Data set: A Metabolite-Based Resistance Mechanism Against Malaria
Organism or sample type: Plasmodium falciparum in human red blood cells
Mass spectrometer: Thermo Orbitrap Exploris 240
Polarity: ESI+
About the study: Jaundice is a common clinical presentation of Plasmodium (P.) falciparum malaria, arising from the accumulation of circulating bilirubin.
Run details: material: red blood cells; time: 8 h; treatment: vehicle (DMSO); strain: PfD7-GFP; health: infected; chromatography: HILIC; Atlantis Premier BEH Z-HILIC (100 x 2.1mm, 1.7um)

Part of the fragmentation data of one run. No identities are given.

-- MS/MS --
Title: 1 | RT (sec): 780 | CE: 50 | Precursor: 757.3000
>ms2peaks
- mz: 84.081, y: 60
- mz: 110.071, y: 100
- mz: 154.075, y: 47
- mz: 182.947, y: 52
- mz: 213.139, y: 46
- mz: 634.397, y: 45

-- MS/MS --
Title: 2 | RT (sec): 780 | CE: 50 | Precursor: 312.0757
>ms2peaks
- mz: 97.884, y: 31
- mz: 135.098, y: 40
- mz: 136.062, y: 100
- mz: 211.049, y: 35

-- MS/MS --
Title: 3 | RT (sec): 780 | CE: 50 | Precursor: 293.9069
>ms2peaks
- mz: 108.605, y: 65
- mz: 146.358, y: 63
- mz: 216.489, y: 65
- mz: 270.893, y: 100

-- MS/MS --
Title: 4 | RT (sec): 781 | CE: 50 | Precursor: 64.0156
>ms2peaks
- mz: 63.265, y: 100

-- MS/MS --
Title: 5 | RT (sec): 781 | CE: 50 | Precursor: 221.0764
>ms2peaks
- mz: 67.315, y: 92
- mz: 75.192, y: 85
- mz: 111.113, y: 92
- mz: 154.001, y: 89
- mz: 168.315, y: 100
- mz: 195.452, y: 85

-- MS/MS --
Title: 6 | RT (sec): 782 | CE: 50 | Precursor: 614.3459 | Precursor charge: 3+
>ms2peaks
- mz: 300.070, y: 82
- mz: 515.804, y: 83
- mz: 644.659, y: 99
- mz: 1834.534, y: 100

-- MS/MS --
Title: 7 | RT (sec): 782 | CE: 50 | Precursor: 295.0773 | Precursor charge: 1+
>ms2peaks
- mz: 64.365, y: 85
- mz: 94.245, y: 94
- mz: 201.120, y: 100

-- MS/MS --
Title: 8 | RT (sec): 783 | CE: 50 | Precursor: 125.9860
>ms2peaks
- mz: 42.855, y: 31
- mz: 44.856, y: 33
- mz: 66.193, y: 36
- mz: 69.405, y: 35
- mz: 84.959, y: 45
- mz: 100.345, y: 31
- mz: 108.045, y: 100

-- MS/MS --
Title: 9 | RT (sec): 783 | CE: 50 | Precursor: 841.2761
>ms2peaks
- mz: 535.623, y: 100

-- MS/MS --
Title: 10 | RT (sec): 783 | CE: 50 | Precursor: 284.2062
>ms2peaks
- mz: 66.356, y: 100
- mz: 123.581, y: 92

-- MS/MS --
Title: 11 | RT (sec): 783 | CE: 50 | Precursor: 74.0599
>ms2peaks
- mz: 46.065, y: 100
- mz: 74.060, y: 5

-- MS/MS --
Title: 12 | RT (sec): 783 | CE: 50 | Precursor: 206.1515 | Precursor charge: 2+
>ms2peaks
- mz: 52.311, y: 65
- mz: 58.065, y: 100
- mz: 67.396, y: 70
- mz: 84.080, y: 84
- mz: 90.985, y: 53
- mz: 94.050, y: 65
- mz: 104.387, y: 61
- mz: 137.704, y: 58
- mz: 206.152, y: 98
- mz: 214.083, y: 63
- mz: 279.788, y: 78
- mz: 287.013, y: 62
- mz: 289.775, y: 61
